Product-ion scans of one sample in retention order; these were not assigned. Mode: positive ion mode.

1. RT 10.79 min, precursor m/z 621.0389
pic 329.149 intensité 100; pic 411.167 intensité 83; pic 413.209 intensité 26; pic 499.274 intensité 53; pic 559.272 intensité 27;
pic 575.291 intensité 25; pic 587.185 intensité 38; pic 601.322 intensité 32; pic 604.392 intensité 25; pic 619.351 intensité 95

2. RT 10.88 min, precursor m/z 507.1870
pic 243.118 intensité 27; pic 259.155 intensité 11; pic 287.076 intensité 8; pic 299.153 intensité 51; pic 349.097 intensité 85;
pic 350.107 intensité 22; pic 381.148 intensité 100; pic 382.126 intensité 22; pic 421.174 intensité 59; pic 422.277 intensité 11

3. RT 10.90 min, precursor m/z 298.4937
pic 183.128 intensité 52; pic 185.938 intensité 14; pic 211.076 intensité 11; pic 225.897 intensité 18; pic 251.182 intensité 12;
pic 261.111 intensité 15; pic 262.016 intensité 16; pic 279.149 intensité 100; pic 280.095 intensité 10; pic 281.155 intensité 10

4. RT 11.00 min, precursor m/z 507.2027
pic 171.050 intensité 10; pic 243.077 intensité 30; pic 259.148 intensité 10; pic 299.156 intensité 23; pic 349.109 intensité 46;
pic 381.152 intensité 100; pic 382.183 intensité 9; pic 421.185 intensité 29; pic 421.341 intensité 8; pic 429.288 intensité 98

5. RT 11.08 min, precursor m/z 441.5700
pic 199.050 intensité 16; pic 315.157 intensité 22; pic 316.170 intensité 13; pic 367.248 intensité 9; pic 394.204 intensité 9;
pic 404.267 intensité 14; pic 405.183 intensité 13; pic 422.225 intensité 100; pic 423.240 intensité 37; pic 424.241 intensité 12

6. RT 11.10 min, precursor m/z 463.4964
pic 199.054 intensité 13; pic 337.153 intensité 100; pic 338.182 intensité 15; pic 377.178 intensité 17; pic 385.256 intensité 35;
pic 405.195 intensité 9; pic 419.206 intensité 11; pic 444.130 intensité 12; pic 444.376 intensité 10; pic 445.366 intensité 14

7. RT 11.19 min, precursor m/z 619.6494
pic 239.064 intensité 3; pic 265.101 intensité 2; pic 363.276 intensité 1; pic 455.344 intensité 1; pic 499.345 intensité 100;
pic 500.322 intensité 27; pic 501.326 intensité 5; pic 539.330 intensité 14; pic 540.264 intensité 2; pic 584.227 intensité 1

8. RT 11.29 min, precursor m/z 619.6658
pic 411.160 intensité 7; pic 455.378 intensité 3; pic 499.361 intensité 100; pic 500.328 intensité 28; pic 501.357 intensité 3;
pic 539.298 intensité 19; pic 540.363 intensité 4; pic 561.352 intensité 3; pic 578.351 intensité 2; pic 589.131 intensité 3

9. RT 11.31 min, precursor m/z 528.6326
pic 172.122 intensité 5; pic 255.135 intensité 11; pic 273.153 intensité 18; pic 274.065 intensité 3; pic 473.371 intensité 9;
pic 483.408 intensité 3; pic 501.394 intensité 4; pic 510.362 intensité 100; pic 511.360 intensité 62; pic 512.340 intensité 12

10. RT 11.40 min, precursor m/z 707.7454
pic 543.331 intensité 3; pic 544.312 intensité 3; pic 587.395 intensité 100; pic 588.372 intensité 31; pic 589.422 intensité 7;
pic 619.211 intensité 2; pic 627.424 intensité 4; pic 663.284 intensité 2; pic 689.456 intensité 3; pic 705.412 intensité 2

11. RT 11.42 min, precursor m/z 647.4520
pic 327.118 intensité 18; pic 439.196 intensité 100; pic 440.207 intensité 30; pic 574.361 intensité 95; pic 575.366 intensité 30;
pic 615.223 intensité 43; pic 619.320 intensité 17; pic 629.214 intensité 66; pic 629.400 intensité 21; pic 630.226 intensité 23

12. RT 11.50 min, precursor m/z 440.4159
pic 172.066 intensité 7; pic 198.000 intensité 6; pic 216.010 intensité 7; pic 226.008 intensité 5; pic 227.119 intensité 13;
pic 251.188 intensité 8; pic 269.178 intensité 10; pic 404.184 intensité 17; pic 422.206 intensité 100; pic 423.222 intensité 28

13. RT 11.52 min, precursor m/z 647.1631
pic 229.007 intensité 33; pic 423.235 intensité 37; pic 437.193 intensité 100; pic 439.188 intensité 74; pic 455.204 intensité 57;
pic 574.358 intensité 30; pic 613.213 intensité 97; pic 614.204 intensité 48; pic 615.191 intensité 43; pic 617.278 intensité 42

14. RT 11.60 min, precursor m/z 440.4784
pic 172.095 intensité 8; pic 225.198 intensité 5; pic 227.197 intensité 9; pic 243.182 intensité 5; pic 251.166 intensité 6;
pic 269.181 intensité 13; pic 404.206 intensité 11; pic 405.264 intensité 5; pic 422.196 intensité 100; pic 423.195 intensité 28

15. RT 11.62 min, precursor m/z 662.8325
pic 218.141 intensité 9; pic 336.167 intensité 96; pic 337.183 intensité 23; pic 354.122 intensité 12; pic 449.227 intensité 36;
pic 455.106 intensité 9; pic 549.261 intensité 100; pic 550.215 intensité 25; pic 629.221 intensité 10; pic 631.228 intensité 9

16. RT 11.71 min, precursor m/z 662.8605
pic 336.166 intensité 17; pic 413.138 intensité 13; pic 455.185 intensité 45; pic 543.419 intensité 33; pic 549.282 intensité 28;
pic 629.202 intensité 100; pic 630.253 intensité 39; pic 631.190 intensité 33; pic 632.199 intensité 12; pic 645.299 intensité 31

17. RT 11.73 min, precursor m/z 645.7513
pic 231.075 intensité 22; pic 437.183 intensité 100; pic 438.197 intensité 30; pic 439.170 intensité 66; pic 455.227 intensité 45;
pic 613.217 intensité 72; pic 614.223 intensité 35; pic 615.223 intensité 31; pic 617.261 intensité 21; pic 643.295 intensité 20

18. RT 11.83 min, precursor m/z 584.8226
pic 256.174 intensité 42; pic 510.124 intensité 38; pic 512.141 intensité 49; pic 526.200 intensité 57; pic 526.688 intensité 47;
pic 562.185 intensité 40; pic 574.204 intensité 85; pic 574.681 intensité 100; pic 575.191 intensité 31; pic 575.729 intensité 70

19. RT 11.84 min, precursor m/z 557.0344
pic 255.838 intensité 14; pic 256.144 intensité 87; pic 257.192 intensité 16; pic 284.184 intensité 100; pic 285.137 intensité 18;
pic 413.234 intensité 20; pic 513.717 intensité 14; pic 539.242 intensité 19; pic 547.736 intensité 66; pic 548.253 intensité 22

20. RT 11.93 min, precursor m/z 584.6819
pic 256.108 intensité 36; pic 512.205 intensité 36; pic 517.244 intensité 52; pic 526.199 intensité 70; pic 527.194 intensité 29;
pic 573.701 intensité 77; pic 574.198 intensité 69; pic 574.705 intensité 100; pic 575.249 intensité 34; pic 575.714 intensité 58

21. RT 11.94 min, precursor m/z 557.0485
pic 273.132 intensité 34; pic 284.233 intensité 15; pic 305.184 intensité 100; pic 306.196 intensité 19; pic 347.147 intensité 17;
pic 491.205 intensité 33; pic 523.182 intensité 64; pic 524.213 intensité 27; pic 539.323 intensité 13; pic 547.758 intensité 12

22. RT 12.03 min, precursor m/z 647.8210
pic 327.140 intensité 8; pic 439.178 intensité 100; pic 440.178 intensité 19; pic 441.189 intensité 11; pic 457.153 intensité 8;
pic 465.179 intensité 20; pic 615.234 intensité 17; pic 616.192 intensité 10; pic 617.253 intensité 28; pic 619.288 intensité 8

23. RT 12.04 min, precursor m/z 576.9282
pic 236.114 intensité 14; pic 369.118 intensité 100; pic 370.174 intensité 17; pic 387.172 intensité 20; pic 518.696 intensité 23;
pic 519.243 intensité 35; pic 519.752 intensité 16; pic 525.716 intensité 17; pic 566.218 intensité 19; pic 575.311 intensité 18

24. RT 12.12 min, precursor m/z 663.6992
pic 313.131 intensité 17; pic 381.192 intensité 39; pic 439.190 intensité 100; pic 440.196 intensité 21; pic 455.173 intensité 47;
pic 511.195 intensité 40; pic 631.194 intensité 84; pic 632.209 intensité 50; pic 633.304 intensité 18; pic 635.269 intensité 37

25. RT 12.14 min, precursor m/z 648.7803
pic 409.213 intensité 12; pic 439.230 intensité 22; pic 441.211 intensité 38; pic 465.206 intensité 100; pic 466.225 intensité 23;
pic 533.180 intensité 18; pic 573.268 intensité 18; pic 599.268 intensité 12; pic 617.256 intensité 73; pic 618.212 intensité 19

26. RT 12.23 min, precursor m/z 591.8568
pic 512.200 intensité 46; pic 517.245 intensité 29; pic 517.686 intensité 29; pic 518.181 intensité 25; pic 526.171 intensité 42;
pic 526.700 intensité 52; pic 568.650 intensité 35; pic 581.179 intensité 69; pic 582.725 intensité 100; pic 583.218 intensité 44

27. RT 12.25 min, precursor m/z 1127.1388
pic 631.374 intensité 21; pic 696.396 intensité 35; pic 714.408 intensité 96; pic 715.381 intensité 19; pic 807.404 intensité 10;
pic 825.457 intensité 15; pic 843.457 intensité 90; pic 844.443 intensité 32; pic 1108.693 intensité 100; pic 1109.638 intensité 59

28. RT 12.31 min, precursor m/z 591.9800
pic 256.215 intensité 60; pic 518.194 intensité 53; pic 519.180 intensité 56; pic 524.712 intensité 41; pic 533.215 intensité 75;
pic 542.210 intensité 59; pic 542.757 intensité 46; pic 581.190 intensité 54; pic 581.702 intensité 100; pic 582.701 intensité 61

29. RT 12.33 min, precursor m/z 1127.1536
pic 609.330 intensité 11; pic 631.392 intensité 22; pic 696.393 intensité 30; pic 714.395 intensité 77; pic 715.374 intensité 18;
pic 825.440 intensité 17; pic 843.471 intensité 83; pic 844.456 intensité 23; pic 1108.671 intensité 100; pic 1109.648 intensité 50

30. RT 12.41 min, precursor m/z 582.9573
pic 331.192 intensité 16; pic 524.221 intensité 38; pic 524.741 intensité 22; pic 526.199 intensité 23; pic 526.712 intensité 16;
pic 533.220 intensité 100; pic 533.719 intensité 47; pic 549.261 intensité 20; pic 573.731 intensité 28; pic 574.230 intensité 15

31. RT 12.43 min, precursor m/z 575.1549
pic 256.195 intensité 100; pic 284.195 intensité 100; pic 433.182 intensité 70; pic 455.336 intensité 64; pic 516.250 intensité 85;
pic 518.734 intensité 59; pic 525.270 intensité 81; pic 525.722 intensité 49; pic 565.728 intensité 92; pic 566.283 intensité 68

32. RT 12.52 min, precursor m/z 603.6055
pic 199.039 intensité 8; pic 231.032 intensité 6; pic 363.219 intensité 8; pic 395.143 intensité 100; pic 396.124 intensité 25;
pic 413.147 intensité 38; pic 414.176 intensité 9; pic 427.186 intensité 6; pic 571.202 intensité 22; pic 572.291 intensité 7

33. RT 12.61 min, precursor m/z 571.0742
pic 256.211 intensité 100; pic 257.218 intensité 18; pic 284.195 intensité 71; pic 285.224 intensité 17; pic 413.179 intensité 23;
pic 470.791 intensité 10; pic 532.344 intensité 19; pic 552.784 intensité 16; pic 561.774 intensité 82; pic 562.289 intensité 23

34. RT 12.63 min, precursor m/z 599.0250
pic 256.153 intensité 59; pic 518.224 intensité 56; pic 519.229 intensité 88; pic 519.709 intensité 50; pic 524.208 intensité 80;
pic 533.198 intensité 100; pic 533.719 intensité 54; pic 542.217 intensité 51; pic 542.672 intensité 56; pic 589.752 intensité 72

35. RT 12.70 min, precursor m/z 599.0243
pic 256.090 intensité 44; pic 519.201 intensité 98; pic 533.199 intensité 100; pic 534.206 intensité 40; pic 542.748 intensité 45;
pic 543.196 intensité 41; pic 588.205 intensité 40; pic 588.685 intensité 52; pic 589.699 intensité 86; pic 590.739 intensité 56

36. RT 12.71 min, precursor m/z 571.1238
pic 256.201 intensité 77; pic 257.238 intensité 14; pic 284.229 intensité 100; pic 285.218 intensité 8; pic 413.235 intensité 21;
pic 532.233 intensité 14; pic 548.307 intensité 9; pic 556.811 intensité 17; pic 561.764 intensité 48; pic 562.275 intensité 33

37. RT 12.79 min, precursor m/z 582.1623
pic 256.172 intensité 74; pic 440.175 intensité 61; pic 458.790 intensité 47; pic 516.262 intensité 61; pic 516.752 intensité 55;
pic 525.229 intensité 100; pic 525.716 intensité 64; pic 526.192 intensité 42; pic 572.762 intensité 86; pic 573.236 intensité 88

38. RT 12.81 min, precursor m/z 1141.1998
pic 609.340 intensité 13; pic 645.404 intensité 32; pic 710.390 intensité 36; pic 728.366 intensité 76; pic 729.409 intensité 25;
pic 839.416 intensité 17; pic 857.427 intensité 81; pic 858.463 intensité 31; pic 1122.704 intensité 100; pic 1123.624 intensité 54

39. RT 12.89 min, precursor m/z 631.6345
pic 379.201 intensité 6; pic 391.211 intensité 7; pic 423.196 intensité 100; pic 424.181 intensité 22; pic 441.210 intensité 32;
pic 442.220 intensité 7; pic 455.268 intensité 6; pic 599.237 intensité 41; pic 600.227 intensité 14; pic 603.227 intensité 6

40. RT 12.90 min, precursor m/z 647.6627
pic 439.197 intensité 100; pic 440.239 intensité 21; pic 441.121 intensité 13; pic 457.171 intensité 43; pic 471.292 intensité 23;
pic 587.192 intensité 10; pic 615.232 intensité 73; pic 616.226 intensité 23; pic 617.249 intensité 12; pic 619.174 intensité 18

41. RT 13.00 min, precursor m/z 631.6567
pic 230.056 intensité 6; pic 231.048 intensité 6; pic 391.139 intensité 9; pic 423.209 intensité 100; pic 424.150 intensité 21;
pic 441.186 intensité 29; pic 442.193 intensité 6; pic 599.246 intensité 29; pic 600.284 intensité 13; pic 603.213 intensité 5

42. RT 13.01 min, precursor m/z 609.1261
pic 305.159 intensité 22; pic 327.185 intensité 31; pic 345.232 intensité 29; pic 359.203 intensité 80; pic 360.228 intensité 29;
pic 527.227 intensité 39; pic 545.229 intensité 100; pic 546.240 intensité 26; pic 577.228 intensité 75; pic 578.223 intensité 26

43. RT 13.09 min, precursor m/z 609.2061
pic 327.169 intensité 47; pic 345.158 intensité 34; pic 359.212 intensité 97; pic 360.264 intensité 30; pic 517.201 intensité 18;
pic 527.249 intensité 35; pic 545.201 intensité 100; pic 546.188 intensité 25; pic 577.184 intensité 77; pic 578.256 intensité 39

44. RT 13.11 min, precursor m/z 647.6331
pic 439.198 intensité 100; pic 440.228 intensité 22; pic 441.224 intensité 26; pic 457.184 intensité 51; pic 589.722 intensité 61;
pic 590.206 intensité 39; pic 611.385 intensité 45; pic 612.329 intensité 16; pic 615.184 intensité 34; pic 617.295 intensité 17

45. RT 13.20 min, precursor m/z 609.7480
pic 309.128 intensité 20; pic 327.205 intensité 41; pic 345.256 intensité 42; pic 345.974 intensité 18; pic 359.223 intensité 100;
pic 527.219 intensité 16; pic 545.238 intensité 64; pic 546.195 intensité 39; pic 577.207 intensité 73; pic 578.277 intensité 17

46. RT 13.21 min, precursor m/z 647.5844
pic 327.115 intensité 32; pic 439.136 intensité 42; pic 441.263 intensité 54; pic 442.270 intensité 19; pic 457.211 intensité 36;
pic 591.285 intensité 30; pic 611.431 intensité 38; pic 615.258 intensité 100; pic 616.261 intensité 40; pic 617.265 intensité 40

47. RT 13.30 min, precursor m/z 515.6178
pic 347.261 intensité 6; pic 391.246 intensité 3; pic 395.324 intensité 100; pic 396.341 intensité 21; pic 397.377 intensité 4;
pic 411.337 intensité 4; pic 412.239 intensité 2; pic 427.143 intensité 2; pic 435.325 intensité 38; pic 436.348 intensité 9

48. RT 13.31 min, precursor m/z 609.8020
pic 273.164 intensité 6; pic 353.177 intensité 7; pic 359.201 intensité 24; pic 369.217 intensité 7; pic 527.250 intensité 10;
pic 528.241 intensité 7; pic 545.187 intensité 45; pic 546.200 intensité 16; pic 577.236 intensité 100; pic 578.238 intensité 31

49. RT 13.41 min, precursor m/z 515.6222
pic 395.298 intensité 100; pic 396.263 intensité 25; pic 422.510 intensité 16; pic 435.359 intensité 73; pic 436.357 intensité 22;
pic 457.229 intensité 15; pic 496.359 intensité 16; pic 497.194 intensité 24; pic 498.289 intensité 15; pic 507.329 intensité 18

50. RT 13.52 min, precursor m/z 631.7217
pic 199.071 intensité 5; pic 231.041 intensité 8; pic 327.140 intensité 7; pic 379.191 intensité 6; pic 423.185 intensité 100;
pic 424.144 intensité 22; pic 425.224 intensité 5; pic 441.204 intensité 19; pic 442.222 intensité 4; pic 599.215 intensité 18

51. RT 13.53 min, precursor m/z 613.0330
pic 284.255 intensité 78; pic 489.706 intensité 65; pic 533.207 intensité 81; pic 533.689 intensité 53; pic 538.238 intensité 100;
pic 547.195 intensité 99; pic 547.682 intensité 44; pic 556.241 intensité 63; pic 556.703 intensité 44; pic 603.718 intensité 81

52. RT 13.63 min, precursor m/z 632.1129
pic 231.068 intensité 6; pic 381.241 intensité 7; pic 423.208 intensité 23; pic 424.187 intensité 6; pic 425.235 intensité 100;
pic 426.200 intensité 20; pic 441.180 intensité 7; pic 443.230 intensité 21; pic 599.240 intensité 9; pic 601.183 intensité 6

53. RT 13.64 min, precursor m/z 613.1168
pic 305.182 intensité 35; pic 532.226 intensité 21; pic 533.226 intensité 28; pic 535.263 intensité 32; pic 547.208 intensité 39;
pic 548.207 intensité 28; pic 579.162 intensité 20; pic 595.340 intensité 100; pic 596.414 intensité 25; pic 603.741 intensité 34

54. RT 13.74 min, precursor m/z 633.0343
pic 327.141 intensité 9; pic 423.159 intensité 62; pic 424.178 intensité 12; pic 425.220 intensité 37; pic 441.241 intensité 14;
pic 443.231 intensité 10; pic 599.242 intensité 100; pic 600.217 intensité 26; pic 601.244 intensité 13; pic 631.420 intensité 18

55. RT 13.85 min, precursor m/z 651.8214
pic 333.293 intensité 11; pic 351.312 intensité 84; pic 352.276 intensité 17; pic 359.288 intensité 18; pic 369.282 intensité 25;
pic 377.290 intensité 100; pic 378.334 intensité 24; pic 395.321 intensité 32; pic 633.483 intensité 55; pic 634.447 intensité 17

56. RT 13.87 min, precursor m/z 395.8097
pic 251.168 intensité 31; pic 269.162 intensité 38; pic 271.167 intensité 20; pic 293.203 intensité 37; pic 307.281 intensité 17;
pic 311.217 intensité 96; pic 312.231 intensité 27; pic 325.225 intensité 18; pic 377.301 intensité 100; pic 378.325 intensité 30

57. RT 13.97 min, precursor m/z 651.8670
pic 333.308 intensité 8; pic 351.334 intensité 45; pic 369.327 intensité 10; pic 377.283 intensité 27; pic 395.320 intensité 15;
pic 615.368 intensité 100; pic 616.383 intensité 36; pic 617.401 intensité 9; pic 633.497 intensité 30; pic 634.445 intensité 8

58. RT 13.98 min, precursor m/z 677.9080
pic 331.299 intensité 12; pic 359.296 intensité 24; pic 360.375 intensité 7; pic 377.339 intensité 100; pic 378.277 intensité 29;
pic 395.298 intensité 43; pic 396.347 intensité 10; pic 491.302 intensité 8; pic 659.520 intensité 40; pic 660.419 intensité 7

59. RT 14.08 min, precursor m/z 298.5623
pic 157.084 intensité 28; pic 167.116 intensité 32; pic 187.053 intensité 16; pic 198.178 intensité 18; pic 224.992 intensité 23;
pic 227.155 intensité 22; pic 256.250 intensité 37; pic 269.127 intensité 26; pic 279.303 intensité 100; pic 281.133 intensité 30

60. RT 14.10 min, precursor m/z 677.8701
pic 359.358 intensité 55; pic 377.344 intensité 100; pic 378.300 intensité 26; pic 395.310 intensité 39; pic 505.255 intensité 37;
pic 563.244 intensité 17; pic 631.365 intensité 15; pic 658.286 intensité 24; pic 659.434 intensité 48; pic 660.499 intensité 43

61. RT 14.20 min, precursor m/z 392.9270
pic 112.870 intensité 5; pic 149.028 intensité 100; pic 150.055 intensité 9; pic 167.009 intensité 19; pic 259.906 intensité 9;
pic 260.815 intensité 7; pic 278.188 intensité 4; pic 279.056 intensité 35; pic 280.031 intensité 5; pic 281.149 intensité 28

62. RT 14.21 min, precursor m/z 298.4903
pic 154.053 intensité 37; pic 183.071 intensité 32; pic 201.144 intensité 34; pic 208.959 intensité 29; pic 237.147 intensité 62;
pic 240.303 intensité 100; pic 250.834 intensité 44; pic 270.334 intensité 63; pic 275.959 intensité 53; pic 279.008 intensité 67

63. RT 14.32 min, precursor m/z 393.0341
pic 113.149 intensité 7; pic 149.009 intensité 100; pic 150.004 intensité 9; pic 167.025 intensité 21; pic 260.299 intensité 11;
pic 261.009 intensité 11; pic 268.154 intensité 10; pic 279.077 intensité 43; pic 281.112 intensité 24; pic 375.248 intensité 12

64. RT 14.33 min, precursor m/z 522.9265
pic 149.928 intensité 2; pic 216.928 intensité 2; pic 270.319 intensité 86; pic 271.284 intensité 21; pic 298.306 intensité 100;
pic 300.365 intensité 3; pic 305.272 intensité 2; pic 479.335 intensité 2; pic 481.991 intensité 3; pic 508.179 intensité 2

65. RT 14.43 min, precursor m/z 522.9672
pic 268.273 intensité 6; pic 271.277 intensité 14; pic 283.116 intensité 10; pic 298.360 intensité 100; pic 299.364 intensité 23;
pic 322.128 intensité 7; pic 351.226 intensité 7; pic 419.313 intensité 7; pic 477.257 intensité 9; pic 482.222 intensité 7

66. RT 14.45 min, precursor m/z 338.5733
pic 128.124 intensité 8; pic 135.150 intensité 9; pic 139.143 intensité 8; pic 149.080 intensité 9; pic 171.022 intensité 8;
pic 177.149 intensité 7; pic 279.169 intensité 9; pic 296.318 intensité 8; pic 303.292 intensité 71; pic 321.270 intensité 100

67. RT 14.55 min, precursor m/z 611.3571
pic 231.096 intensité 12; pic 327.138 intensité 100; pic 328.167 intensité 15; pic 355.022 intensité 33; pic 356.016 intensité 14;
pic 403.286 intensité 23; pic 421.226 intensité 9; pic 579.334 intensité 17; pic 593.375 intensité 9; pic 594.451 intensité 10

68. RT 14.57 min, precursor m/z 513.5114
pic 256.250 intensité 38; pic 327.173 intensité 55; pic 395.432 intensité 19; pic 414.257 intensité 21; pic 455.378 intensité 22;
pic 469.290 intensité 24; pic 479.287 intensité 25; pic 494.488 intensité 19; pic 495.280 intensité 100; pic 496.347 intensité 31

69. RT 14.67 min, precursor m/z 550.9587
pic 199.028 intensité 3; pic 219.147 intensité 3; pic 263.060 intensité 3; pic 296.304 intensité 4; pic 298.370 intensité 100;
pic 299.333 intensité 19; pic 377.239 intensité 3; pic 461.329 intensité 11; pic 462.180 intensité 3; pic 535.276 intensité 3

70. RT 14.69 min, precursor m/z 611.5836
pic 231.069 intensité 23; pic 327.150 intensité 100; pic 328.143 intensité 18; pic 355.009 intensité 59; pic 356.040 intensité 32;
pic 403.222 intensité 40; pic 483.319 intensité 47; pic 509.314 intensité 27; pic 579.240 intensité 15; pic 593.380 intensité 17

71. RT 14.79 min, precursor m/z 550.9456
pic 227.042 intensité 5; pic 283.120 intensité 8; pic 298.330 intensité 59; pic 299.323 intensité 17; pic 343.118 intensité 4;
pic 393.147 intensité 5; pic 425.224 intensité 12; pic 465.217 intensité 9; pic 466.245 intensité 4; pic 535.397 intensité 100

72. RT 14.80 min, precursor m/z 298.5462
pic 156.052 intensité 37; pic 171.020 intensité 21; pic 185.991 intensité 21; pic 186.905 intensité 48; pic 242.147 intensité 57;
pic 251.026 intensité 100; pic 252.177 intensité 19; pic 252.772 intensité 44; pic 271.115 intensité 35; pic 279.052 intensité 28

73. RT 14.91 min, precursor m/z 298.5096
pic 125.116 intensité 100; pic 186.853 intensité 61; pic 187.121 intensité 63; pic 191.021 intensité 72; pic 237.209 intensité 61;
pic 241.022 intensité 93; pic 250.991 intensité 68; pic 254.267 intensité 77; pic 275.064 intensité 83; pic 295.775 intensité 81

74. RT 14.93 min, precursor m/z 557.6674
pic 371.184 intensité 24; pic 439.297 intensité 12; pic 497.285 intensité 37; pic 498.334 intensité 12; pic 515.180 intensité 16;
pic 521.362 intensité 10; pic 539.339 intensité 40; pic 540.360 intensité 26; pic 553.261 intensité 12; pic 555.258 intensité 100

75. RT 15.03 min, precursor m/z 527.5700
pic 255.135 intensité 54; pic 256.168 intensité 20; pic 283.176 intensité 14; pic 327.168 intensité 100; pic 485.309 intensité 16;
pic 498.387 intensité 13; pic 509.338 intensité 60; pic 510.030 intensité 13; pic 510.350 intensité 27; pic 525.386 intensité 32

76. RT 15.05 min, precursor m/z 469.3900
pic 300.208 intensité 69; pic 329.185 intensité 59; pic 337.060 intensité 52; pic 339.196 intensité 97; pic 355.038 intensité 62;
pic 427.213 intensité 52; pic 433.330 intensité 56; pic 451.166 intensité 88; pic 451.443 intensité 51; pic 467.207 intensité 100

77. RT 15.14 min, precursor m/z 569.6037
pic 255.134 intensité 22; pic 271.100 intensité 15; pic 272.201 intensité 4; pic 313.169 intensité 100; pic 314.175 intensité 17;
pic 367.257 intensité 4; pic 371.147 intensité 10; pic 509.239 intensité 6; pic 535.341 intensité 5; pic 553.284 intensité 7

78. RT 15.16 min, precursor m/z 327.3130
pic 159.039 intensité 7; pic 186.239 intensité 100; pic 187.236 intensité 16; pic 191.106 intensité 6; pic 198.996 intensité 28;
pic 230.027 intensité 11; pic 231.092 intensité 31; pic 246.121 intensité 8; pic 283.219 intensité 6; pic 295.142 intensité 11

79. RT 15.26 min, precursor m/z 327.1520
pic 131.152 intensité 8; pic 186.215 intensité 100; pic 191.112 intensité 9; pic 199.021 intensité 27; pic 199.993 intensité 6;
pic 230.079 intensité 11; pic 231.077 intensité 30; pic 295.174 intensité 11; pic 299.132 intensité 8; pic 300.240 intensité 6

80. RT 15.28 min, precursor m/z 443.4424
pic 247.152 intensité 34; pic 261.142 intensité 100; pic 385.230 intensité 30; pic 399.203 intensité 38; pic 423.267 intensité 25;
pic 424.382 intensité 35; pic 425.260 intensité 74; pic 426.203 intensité 29; pic 427.314 intensité 23; pic 441.326 intensité 26

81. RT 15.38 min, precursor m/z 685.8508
pic 351.815 intensité 31; pic 363.116 intensité 50; pic 405.119 intensité 42; pic 423.178 intensité 36; pic 513.523 intensité 44;
pic 515.362 intensité 100; pic 551.220 intensité 29; pic 571.368 intensité 29; pic 626.116 intensité 33; pic 627.307 intensité 42

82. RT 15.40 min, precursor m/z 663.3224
pic 405.183 intensité 5; pic 489.371 intensité 25; pic 490.357 intensité 7; pic 495.236 intensité 40; pic 496.255 intensité 20;
pic 543.393 intensité 2; pic 551.277 intensité 98; pic 552.251 intensité 33; pic 607.310 intensité 100; pic 608.288 intensité 28

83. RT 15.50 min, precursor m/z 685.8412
pic 336.696 intensité 50; pic 358.991 intensité 35; pic 515.250 intensité 100; pic 523.335 intensité 43; pic 599.330 intensité 50;
pic 609.210 intensité 51; pic 629.178 intensité 32; pic 663.618 intensité 37; pic 667.209 intensité 35; pic 683.343 intensité 68

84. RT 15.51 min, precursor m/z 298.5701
pic 199.897 intensité 56; pic 242.147 intensité 58; pic 251.134 intensité 70; pic 254.178 intensité 22; pic 268.931 intensité 21;
pic 269.323 intensité 71; pic 279.142 intensité 100; pic 279.275 intensité 27; pic 281.014 intensité 28; pic 294.192 intensité 98

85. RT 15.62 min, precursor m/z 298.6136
pic 109.146 intensité 35; pic 125.072 intensité 56; pic 131.084 intensité 36; pic 200.016 intensité 100; pic 219.053 intensité 40;
pic 220.053 intensité 56; pic 223.022 intensité 35; pic 252.079 intensité 33; pic 270.147 intensité 36; pic 280.182 intensité 94

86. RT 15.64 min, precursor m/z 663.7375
pic 336.133 intensité 5; pic 495.218 intensité 22; pic 496.298 intensité 18; pic 543.370 intensité 10; pic 549.300 intensité 5;
pic 551.299 intensité 74; pic 552.278 intensité 37; pic 553.354 intensité 5; pic 607.327 intensité 100; pic 608.287 intensité 28

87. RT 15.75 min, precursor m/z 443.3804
pic 261.045 intensité 100; pic 311.293 intensité 21; pic 315.134 intensité 41; pic 316.156 intensité 23; pic 329.203 intensité 29;
pic 385.314 intensité 76; pic 424.206 intensité 23; pic 425.148 intensité 28; pic 425.341 intensité 35; pic 426.135 intensité 24

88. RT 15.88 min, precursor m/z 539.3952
pic 197.194 intensité 13; pic 255.110 intensité 100; pic 256.142 intensité 25; pic 311.325 intensité 27; pic 327.167 intensité 52;
pic 471.279 intensité 15; pic 481.373 intensité 16; pic 493.348 intensité 19; pic 495.394 intensité 13; pic 523.384 intensité 26

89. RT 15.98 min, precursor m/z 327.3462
pic 158.902 intensité 8; pic 186.226 intensité 100; pic 187.211 intensité 29; pic 199.019 intensité 45; pic 230.121 intensité 17;
pic 231.055 intensité 44; pic 232.037 intensité 10; pic 253.079 intensité 8; pic 281.277 intensité 8; pic 295.143 intensité 25

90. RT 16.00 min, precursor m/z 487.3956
pic 305.101 intensité 39; pic 429.301 intensité 31; pic 441.210 intensité 15; pic 442.302 intensité 13; pic 445.262 intensité 100;
pic 446.317 intensité 19; pic 468.220 intensité 12; pic 469.336 intensité 25; pic 471.395 intensité 12; pic 485.321 intensité 32

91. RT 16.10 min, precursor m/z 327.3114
pic 131.148 intensité 12; pic 184.200 intensité 6; pic 186.224 intensité 100; pic 190.961 intensité 10; pic 199.016 intensité 30;
pic 229.047 intensité 6; pic 230.038 intensité 9; pic 231.071 intensité 20; pic 246.019 intensité 8; pic 295.113 intensité 11

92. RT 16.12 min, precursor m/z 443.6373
pic 261.087 intensité 100; pic 311.347 intensité 23; pic 366.149 intensité 28; pic 385.220 intensité 58; pic 387.317 intensité 33;
pic 397.234 intensité 20; pic 399.157 intensité 48; pic 403.317 intensité 23; pic 422.851 intensité 26; pic 425.216 intensité 27

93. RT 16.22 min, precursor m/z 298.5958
pic 180.930 intensité 85; pic 186.959 intensité 31; pic 191.053 intensité 24; pic 203.959 intensité 48; pic 229.147 intensité 55;
pic 241.208 intensité 29; pic 265.022 intensité 100; pic 267.055 intensité 88; pic 280.203 intensité 73; pic 281.146 intensité 73

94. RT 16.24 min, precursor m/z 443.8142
pic 247.187 intensité 25; pic 261.094 intensité 100; pic 262.110 intensité 20; pic 311.365 intensité 40; pic 315.141 intensité 24;
pic 385.215 intensité 34; pic 399.187 intensité 36; pic 403.190 intensité 23; pic 425.320 intensité 36; pic 427.199 intensité 33

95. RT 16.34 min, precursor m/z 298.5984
pic 196.989 intensité 25; pic 199.928 intensité 21; pic 214.022 intensité 41; pic 219.241 intensité 65; pic 230.968 intensité 100;
pic 251.209 intensité 36; pic 252.147 intensité 74; pic 253.928 intensité 27; pic 255.177 intensité 23; pic 278.123 intensité 48

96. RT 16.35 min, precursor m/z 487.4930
pic 305.092 intensité 69; pic 319.033 intensité 13; pic 429.282 intensité 14; pic 441.150 intensité 23; pic 445.215 intensité 100;
pic 446.268 intensité 24; pic 469.416 intensité 30; pic 470.214 intensité 13; pic 471.234 intensité 19; pic 485.348 intensité 22

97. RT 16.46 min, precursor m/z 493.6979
pic 269.134 intensité 15; pic 270.045 intensité 2; pic 381.239 intensité 100; pic 382.239 intensité 14; pic 383.165 intensité 2;
pic 390.272 intensité 2; pic 421.147 intensité 2; pic 433.329 intensité 1; pic 475.433 intensité 2; pic 476.298 intensité 2

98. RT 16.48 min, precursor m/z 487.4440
pic 305.136 intensité 88; pic 315.195 intensité 35; pic 429.252 intensité 42; pic 441.306 intensité 25; pic 445.250 intensité 100;
pic 446.239 intensité 40; pic 467.284 intensité 22; pic 469.253 intensité 24; pic 471.306 intensité 45; pic 485.326 intensité 47

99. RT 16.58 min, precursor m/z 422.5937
pic 134.106 intensité 45; pic 148.099 intensité 12; pic 296.242 intensité 11; pic 322.241 intensité 8; pic 336.244 intensité 100;
pic 337.247 intensité 37; pic 338.275 intensité 9; pic 350.313 intensité 8; pic 351.346 intensité 5; pic 377.225 intensité 4

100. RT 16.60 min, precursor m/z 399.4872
pic 199.042 intensité 46; pic 217.053 intensité 67; pic 281.248 intensité 44; pic 296.161 intensité 38; pic 299.166 intensité 100;
pic 311.294 intensité 31; pic 328.313 intensité 44; pic 339.045 intensité 24; pic 340.214 intensité 30; pic 341.271 intensité 37

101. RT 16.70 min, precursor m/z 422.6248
pic 120.138 intensité 3; pic 134.128 intensité 22; pic 148.146 intensité 11; pic 296.212 intensité 6; pic 322.278 intensité 8;
pic 336.269 intensité 100; pic 337.258 intensité 35; pic 338.317 intensité 5; pic 350.278 intensité 8; pic 351.266 intensité 6

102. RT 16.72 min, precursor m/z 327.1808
pic 131.015 intensité 8; pic 158.966 intensité 8; pic 186.183 intensité 100; pic 187.233 intensité 9; pic 199.033 intensité 37;
pic 230.083 intensité 10; pic 231.086 intensité 18; pic 246.121 intensité 12; pic 295.154 intensité 17; pic 299.097 intensité 8

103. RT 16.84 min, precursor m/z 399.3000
pic 217.086 intensité 100; pic 256.271 intensité 37; pic 271.199 intensité 26; pic 274.211 intensité 33; pic 299.013 intensité 90;
pic 327.170 intensité 30; pic 341.207 intensité 58; pic 352.372 intensité 26; pic 380.927 intensité 34; pic 381.278 intensité 56

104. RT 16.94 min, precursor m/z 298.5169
pic 198.958 intensité 21; pic 209.147 intensité 68; pic 215.271 intensité 47; pic 236.083 intensité 23; pic 241.209 intensité 78;
pic 243.178 intensité 40; pic 253.084 intensité 79; pic 265.084 intensité 71; pic 267.084 intensité 57; pic 271.178 intensité 100

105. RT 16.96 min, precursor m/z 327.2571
pic 131.063 intensité 7; pic 184.115 intensité 5; pic 186.206 intensité 100; pic 191.192 intensité 6; pic 199.024 intensité 20;
pic 230.010 intensité 8; pic 231.041 intensité 16; pic 246.029 intensité 5; pic 266.167 intensité 5; pic 295.105 intensité 11

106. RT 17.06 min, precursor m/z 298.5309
pic 187.020 intensité 37; pic 231.084 intensité 58; pic 255.272 intensité 34; pic 256.302 intensité 29; pic 261.085 intensité 43;
pic 262.022 intensité 25; pic 268.273 intensité 100; pic 271.146 intensité 17; pic 280.147 intensité 28; pic 280.991 intensité 36

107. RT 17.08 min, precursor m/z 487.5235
pic 264.209 intensité 17; pic 305.114 intensité 83; pic 429.303 intensité 42; pic 430.234 intensité 17; pic 441.273 intensité 22;
pic 445.249 intensité 100; pic 447.201 intensité 16; pic 468.468 intensité 22; pic 471.297 intensité 26; pic 485.251 intensité 33

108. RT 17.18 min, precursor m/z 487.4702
pic 305.100 intensité 74; pic 429.354 intensité 25; pic 441.225 intensité 25; pic 445.270 intensité 100; pic 446.211 intensité 31;
pic 467.353 intensité 18; pic 468.349 intensité 20; pic 470.298 intensité 20; pic 471.234 intensité 20; pic 485.323 intensité 31

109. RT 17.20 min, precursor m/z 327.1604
pic 131.090 intensité 7; pic 186.224 intensité 100; pic 187.227 intensité 18; pic 191.144 intensité 8; pic 198.999 intensité 30;
pic 227.073 intensité 6; pic 230.137 intensité 9; pic 231.074 intensité 42; pic 264.116 intensité 9; pic 295.099 intensité 8

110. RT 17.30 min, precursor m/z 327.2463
pic 186.234 intensité 100; pic 191.029 intensité 8; pic 198.994 intensité 27; pic 200.146 intensité 8; pic 229.060 intensité 8;
pic 230.044 intensité 15; pic 231.096 intensité 15; pic 246.015 intensité 10; pic 283.352 intensité 7; pic 295.075 intensité 19

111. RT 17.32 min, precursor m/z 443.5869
pic 261.100 intensité 100; pic 306.806 intensité 17; pic 311.271 intensité 16; pic 315.159 intensité 24; pic 382.065 intensité 14;
pic 385.231 intensité 22; pic 397.255 intensité 14; pic 412.223 intensité 17; pic 426.259 intensité 24; pic 441.365 intensité 17

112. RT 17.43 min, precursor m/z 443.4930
pic 218.930 intensité 29; pic 238.035 intensité 25; pic 261.038 intensité 100; pic 261.176 intensité 32; pic 306.850 intensité 41;
pic 315.225 intensité 26; pic 367.138 intensité 32; pic 374.812 intensité 25; pic 385.234 intensité 54; pic 425.309 intensité 39

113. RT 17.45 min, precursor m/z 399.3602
pic 199.021 intensité 44; pic 217.115 intensité 44; pic 296.260 intensité 32; pic 299.146 intensité 100; pic 311.106 intensité 35;
pic 327.164 intensité 51; pic 353.337 intensité 31; pic 379.309 intensité 35; pic 381.267 intensité 43; pic 382.772 intensité 36

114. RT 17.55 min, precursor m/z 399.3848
pic 199.022 intensité 37; pic 217.018 intensité 37; pic 283.152 intensité 63; pic 299.083 intensité 100; pic 311.335 intensité 75;
pic 327.343 intensité 41; pic 355.167 intensité 43; pic 369.738 intensité 46; pic 381.321 intensité 52; pic 382.367 intensité 54

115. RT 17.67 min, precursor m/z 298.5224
pic 167.124 intensité 35; pic 179.897 intensité 45; pic 198.978 intensité 45; pic 218.930 intensité 46; pic 227.053 intensité 100;
pic 250.831 intensité 38; pic 252.919 intensité 88; pic 255.178 intensité 34; pic 270.148 intensité 36; pic 282.272 intensité 54

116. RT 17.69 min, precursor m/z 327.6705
pic 186.208 intensité 100; pic 199.017 intensité 29; pic 215.041 intensité 14; pic 230.063 intensité 29; pic 231.065 intensité 36;
pic 265.136 intensité 17; pic 285.127 intensité 31; pic 292.138 intensité 31; pic 299.118 intensité 35; pic 313.037 intensité 19

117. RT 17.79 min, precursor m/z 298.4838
pic 191.116 intensité 55; pic 224.928 intensité 56; pic 237.226 intensité 100; pic 255.924 intensité 49; pic 256.165 intensité 61;
pic 257.866 intensité 55; pic 275.845 intensité 76; pic 277.325 intensité 72; pic 280.069 intensité 98; pic 295.897 intensité 58

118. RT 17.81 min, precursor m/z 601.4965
pic 265.307 intensité 22; pic 483.359 intensité 23; pic 559.742 intensité 21; pic 579.939 intensité 20; pic 581.515 intensité 23;
pic 583.295 intensité 36; pic 593.146 intensité 21; pic 595.538 intensité 20; pic 596.898 intensité 21; pic 599.256 intensité 100

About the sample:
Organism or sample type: Fungi
MS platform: amaZon X
Preparation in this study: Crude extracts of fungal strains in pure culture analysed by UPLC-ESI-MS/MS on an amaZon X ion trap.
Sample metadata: material: crude extract of pure fungal culture; setting: root endosphere isolate; method: UPLC-ESI-MS/MS, amaZon X
Data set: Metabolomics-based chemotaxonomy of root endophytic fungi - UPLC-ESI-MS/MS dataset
